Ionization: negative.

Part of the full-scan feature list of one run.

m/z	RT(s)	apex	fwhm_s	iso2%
215.831	1083	2.8e1	13	-
672.571	1083	2.3e1	8	-
187.892	1083	2.1e1	15	-
259.828	1083	2.0e1	15	-
567.645	1084	5.1e1	10	-
569.641	1084	4.8e1	13	-
307.790	1084	4.3e1	7	-
715.553	1084	3.4e1	5	-
336.767	1084	3.2e1	8	-
449.702	1085	5.3e1	7	-
448.695	1085	4.8e1	7	-
667.537	1085	3.7e1	12	-
144.896	1085	3.4e1	14	-
216.830	1085	3.0e1	9	-
143.899	1085	2.7e1	20	-
247.816	1085	2.4e1	11	-
184.889	1085	2.1e1	12	-
306.788	1086	6.8e1	15	-
302.789	1086	6.6e1	29	-
568.638	1086	5.8e1	5	-
362.720	1086	4.5e1	17	-
218.829	1086	3.2e1	16	-
666.522	1086	3.1e1	8	-
249.813	1086	2.3e1	9	-
304.788	1087	8.6e1	11	-
161.894	1087	6.3e1	29	-
158.893	1087	6.3e1	39	-
190.885	1087	4.0e1	6	-
359.715	1087	3.5e1	26	-
248.941	1087	2.7e1	6	-
376.741	1087	2.5e1	6	-
405.713	1087	2.3e1	10	-
142.897	1087	2.0e1	19	-
710.544	1088	3.7e1	14	-
310.785	1088	3.1e1	19	-
518.610	1088	3.0e1	4	-
592.577	1088	2.9e1	7	-
453.693	1089	3.6e1	11	-
102.948	1089	3.6e1	11	-
379.751	1089	2.8e1	10	-
190.888	1089	2.8e1	20	-
381.740	1089	2.2e1	9	-
563.636	1089	2.1e1	12	-
434.677	1089	2.0e1	7	-
298.794	1089	1.9e1	11	-
164.896	1090	7.0e1	55	-
420.748	1090	4.0e1	8	-
550.615	1090	2.6e1	10	-
140.899	1090	2.1e1	21	-
305.790	1091	7.4e1	31	-
361.714	1091	3.8e1	16	-
357.716	1091	2.8e1	5	-
418.751	1091	2.7e1	13	-
299.789	1091	2.6e1	7	-
673.559	1091	2.5e1	8	-
422.747	1092	4.8e1	6	-
334.762	1092	2.0e1	6	-
669.560	1092	2.0e1	10	-
640.556	1093	1.9e1	10	-
300.786	1094	3.8e1	13	-
137.008	1094	2.2e1	26	-
363.714	1098	2.3e1	10	-
300.791	1099	2.7e1	13	-
445.682	1099	2.2e1	8	-
306.789	1100	6.1e1	15	-
714.572	1100	1.9e1	11	-
102.951	1101	2.5e1	6	-
307.791	1103	4.1e1	21	-
364.727	1104	2.5e1	6	-
146.937	1105	2.9e1	9	-
216.828	1105	2.0e1	6	-
190.891	1105	2.0e1	7	-
218.827	1106	2.3e1	8	-
450.681	1107	2.4e1	5	-
144.897	1109	2.0e1	11	-
360.723	1110	2.0e1	5	-
248.940	1111	4.9e1	46	-
247.941	1112	2.8e1	12	-
308.789	1114	3.2e1	9	-
303.784	1114	3.0e1	10	-
302.791	1116	4.6e1	5	-
307.785	1118	3.6e1	8	-
299.788	1118	1.9e1	5	-
303.794	1119	3.6e1	12	-
304.785	1123	2.7e1	7	-
391.831	1124	2.2e1	9	-
246.938	1127	4.4e1	55	-
250.943	1130	4.9e1	31	-
304.789	1130	4.5e1	5	-
247.942	1130	2.3e1	14	-
146.938	1133	1.9e1	19	-
299.787	1135	1.8e1	6	-
248.938	1144	4.8e1	26	-
308.789	1146	2.7e1	12	-
308.784	1150	2.8e1	12	-
247.940	1151	2.4e1	14	-
250.945	1152	4.2e1	10	-
248.943	1152	4.0e1	14	-
161.896	1158	4.4e1	11	-
304.789	1161	3.3e1	7	-
